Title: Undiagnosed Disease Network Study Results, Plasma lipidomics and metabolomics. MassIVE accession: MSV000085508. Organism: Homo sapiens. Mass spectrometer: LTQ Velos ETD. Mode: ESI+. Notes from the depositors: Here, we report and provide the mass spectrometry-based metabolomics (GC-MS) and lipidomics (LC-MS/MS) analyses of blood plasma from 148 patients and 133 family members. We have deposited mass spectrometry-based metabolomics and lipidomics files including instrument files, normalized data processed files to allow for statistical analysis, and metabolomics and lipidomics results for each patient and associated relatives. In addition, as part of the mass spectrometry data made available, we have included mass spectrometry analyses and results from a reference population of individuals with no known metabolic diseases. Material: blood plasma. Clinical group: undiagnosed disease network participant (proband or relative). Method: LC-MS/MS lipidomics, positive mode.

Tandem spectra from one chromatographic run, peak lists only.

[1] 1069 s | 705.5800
strong (>30%): 184.081
medium (5-30%): 185.034 687.592 186.048 686.527

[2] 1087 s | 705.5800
strong (>30%): 184.073
medium (5-30%): 185.076 186.077

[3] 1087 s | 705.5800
strong (>30%): 184.042
medium (5-30%): 185.033 687.590 186.025 686.515

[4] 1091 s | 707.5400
strong (>30%): 184.037
medium (5-30%): 185.033 186.028
weak (<5%): 689.603 187.011 688.733

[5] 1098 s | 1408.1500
strong (>30%): 704.570 703.596 887.638 886.631
medium (5-30%): 705.572 888.644
weak (<5%): 718.650 686.576 717.563 685.552

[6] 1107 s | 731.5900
strong (>30%): 184.073
medium (5-30%): 185.077 186.077
weak (<5%): 124.999

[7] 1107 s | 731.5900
strong (>30%): 184.043
medium (5-30%): 185.026 713.497 186.115

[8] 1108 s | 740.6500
strong (>30%): 184.032
medium (5-30%): 185.059 722.671 186.052
weak (<5%): 500.287 711.001 599.543

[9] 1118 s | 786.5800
strong (>30%): 184.064 185.048 186.026
medium (5-30%): 743.476 645.535 187.031

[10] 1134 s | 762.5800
strong (>30%): 184.073 186.077 185.076
medium (5-30%): 187.081
weak (<5%): 124.999 188.082

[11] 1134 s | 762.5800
strong (>30%): 184.039 186.030 185.036
medium (5-30%): 187.011
weak (<5%): 188.104

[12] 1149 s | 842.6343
strong (>30%): 659.500 184.073 146.982
medium (5-30%): 637.520 783.496 513.237
weak (<5%): 429.280 590.392 839.716 680.002 257.755

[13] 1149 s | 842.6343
strong (>30%): 783.549 784.644
medium (5-30%): 659.633
weak (<5%): 184.047

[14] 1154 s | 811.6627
strong (>30%): 184.035 753.562
medium (5-30%): 185.006 186.051
weak (<5%): 751.257

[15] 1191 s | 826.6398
strong (>30%): 767.472 768.579
medium (5-30%): 184.191 464.410 808.594 764.653 643.595 791.581 309.307 806.510 308.307 462.483 673.634 766.598
weak (<5%): 655.363 650.682 756.972 353.222 738.269 567.357 765.805 585.301 790.670 307.135 641.526 553.605 588.628 794.853

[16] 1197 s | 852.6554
strong (>30%): 794.625 793.648
medium (5-30%): 816.773 792.754 465.378 795.247 822.662
weak (<5%): 711.676 669.771 735.659 834.643 553.257 488.383 184.164 833.550 464.300 773.616 796.558 171.133

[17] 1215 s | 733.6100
strong (>30%): 184.070
medium (5-30%): 185.047 715.725 186.064

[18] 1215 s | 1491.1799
strong (>30%): 943.587 760.556 731.542
medium (5-30%): 774.581
weak (<5%): 745.569 713.581

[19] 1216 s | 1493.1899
strong (>30%): 944.694 761.620 945.716 732.626 760.606 762.658 943.737 731.591
medium (5-30%): 733.635 775.679
weak (<5%): 774.665 776.692 746.717 943.121

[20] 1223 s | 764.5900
strong (>30%): 184.073 186.077 185.077
medium (5-30%): 187.081
weak (<5%): 125.000

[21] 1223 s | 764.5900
strong (>30%): 184.027 186.049 185.044
medium (5-30%): 187.074 623.618
weak (<5%): 637.033 188.105

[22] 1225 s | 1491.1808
strong (>30%): 943.711 760.621 731.661
medium (5-30%): 774.673 943.096
weak (<5%): 730.848 745.637

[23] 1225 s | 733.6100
strong (>30%): 184.073
medium (5-30%): 185.077 186.077

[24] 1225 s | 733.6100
strong (>30%): 184.051
medium (5-30%): 185.058 715.580 186.061

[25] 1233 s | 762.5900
strong (>30%): 184.081
medium (5-30%): 185.073 378.250 186.076
weak (<5%): 385.318 744.709

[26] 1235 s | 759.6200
strong (>30%): 184.073
medium (5-30%): 185.076 186.077
weak (<5%): 124.999

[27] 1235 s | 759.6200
strong (>30%): 184.064 185.090
medium (5-30%): 741.765 186.044

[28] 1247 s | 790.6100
strong (>30%): 184.073 185.076 186.077
medium (5-30%): 187.081
weak (<5%): 124.999

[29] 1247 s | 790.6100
strong (>30%): 184.037 185.039 186.013
medium (5-30%): 187.025
weak (<5%): 527.414

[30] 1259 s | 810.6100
strong (>30%): 750.568 184.059 751.542
medium (5-30%): 626.560 630.634 749.579 792.763 791.708 627.555 648.669
weak (<5%): 185.124 625.535
